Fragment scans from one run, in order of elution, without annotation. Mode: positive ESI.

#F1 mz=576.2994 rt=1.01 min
{"mz": [110.0705, 155.0917, 217.1179, 235.1184, 266.1241, 314.1706, 315.1714, 419.7195, 468.2460, 576.2986], "intensity": [278, 190, 326, 178, 268, 1000, 167, 312, 149, 453]}

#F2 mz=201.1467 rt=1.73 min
{"mz": [86.0957, 87.0996, 112.0867, 115.0860, 132.1000, 143.0800, 157.1082, 175.1190, 183.1489, 185.1020], "intensity": [1000, 44, 120, 41, 108, 41, 32, 170, 39, 75]}

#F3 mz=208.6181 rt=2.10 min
{"mz": [83.0618, 86.0954, 87.0979, 93.0447, 110.0704, 111.0771, 120.0790, 138.0625, 156.0791, 166.0614], "intensity": [69, 368, 56, 106, 1000, 41, 319, 51, 74, 55]}

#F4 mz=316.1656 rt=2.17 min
{"mz": [104.0523, 112.0860, 183.1240, 188.0942, 195.0771, 200.1507, 213.0872, 229.1547, 272.1354, 273.1388], "intensity": [181, 136, 109, 205, 64, 145, 117, 376, 1000, 108]}

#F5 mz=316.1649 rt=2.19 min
{"mz": [104.0521, 112.0856, 183.1232, 188.0932, 200.1499, 213.0860, 229.1538, 255.1090, 272.1347, 273.1367], "intensity": [178, 142, 123, 169, 156, 103, 342, 71, 1000, 104]}

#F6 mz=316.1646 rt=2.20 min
{"mz": [84.0787, 86.0955, 104.0513, 112.0862, 129.1013, 188.0935, 200.1503, 213.0876, 229.1529, 272.1350], "intensity": [135, 227, 232, 147, 119, 216, 129, 124, 371, 1000]}

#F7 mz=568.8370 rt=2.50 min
{"mz": [86.0956, 129.1017, 133.0601, 198.1233, 213.0864, 226.1179, 230.1132, 231.1156, 339.2025, 468.2446], "intensity": [35, 58, 31, 46, 66, 129, 1000, 111, 48, 45]}

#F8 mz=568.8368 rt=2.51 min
{"mz": [86.0957, 115.0857, 129.1015, 198.1241, 213.0860, 226.1181, 230.1131, 231.1162, 339.2017, 468.2428], "intensity": [52, 31, 62, 39, 73, 143, 1000, 107, 55, 49]}

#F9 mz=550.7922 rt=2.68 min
{"mz": [136.0749, 155.0807, 183.1493, 213.0867, 217.1330, 230.1131, 231.1164, 235.1439, 337.2244, 365.2177], "intensity": [277, 167, 83, 99, 125, 1000, 116, 156, 118, 170]}

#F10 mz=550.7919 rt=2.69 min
{"mz": [136.0747, 155.0811, 213.0872, 217.1325, 230.1129, 231.1164, 235.1438, 245.1276, 337.2228, 365.2186], "intensity": [255, 165, 96, 127, 1000, 112, 152, 97, 127, 200]}

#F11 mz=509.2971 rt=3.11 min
{"mz": [86.0971, 116.0700, 156.1011, 183.1498, 245.1119, 253.1532, 281.1499, 282.1533, 366.2347, 394.2316], "intensity": [46, 149, 65, 33, 43, 37, 1000, 240, 50, 93]}

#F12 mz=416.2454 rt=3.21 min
{"mz": [118.0858, 126.0922, 132.0122, 187.0777, 216.1026, 230.1197, 231.1240, 257.1485, 302.1407, 416.2466], "intensity": [77, 89, 245, 89, 80, 1000, 154, 76, 97, 446]}

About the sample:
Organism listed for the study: Homo sapiens
Mass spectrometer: maXis
Strain: Streptococcus sp. ACS2
Medium: reinforced clostridial medium
Extract: SPE, 100% methanol elution
Material: culture supernatant
Method: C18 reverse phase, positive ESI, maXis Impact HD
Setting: aerobic
Title: HMP cultures full set
Tags: bacteria, cultures, gut
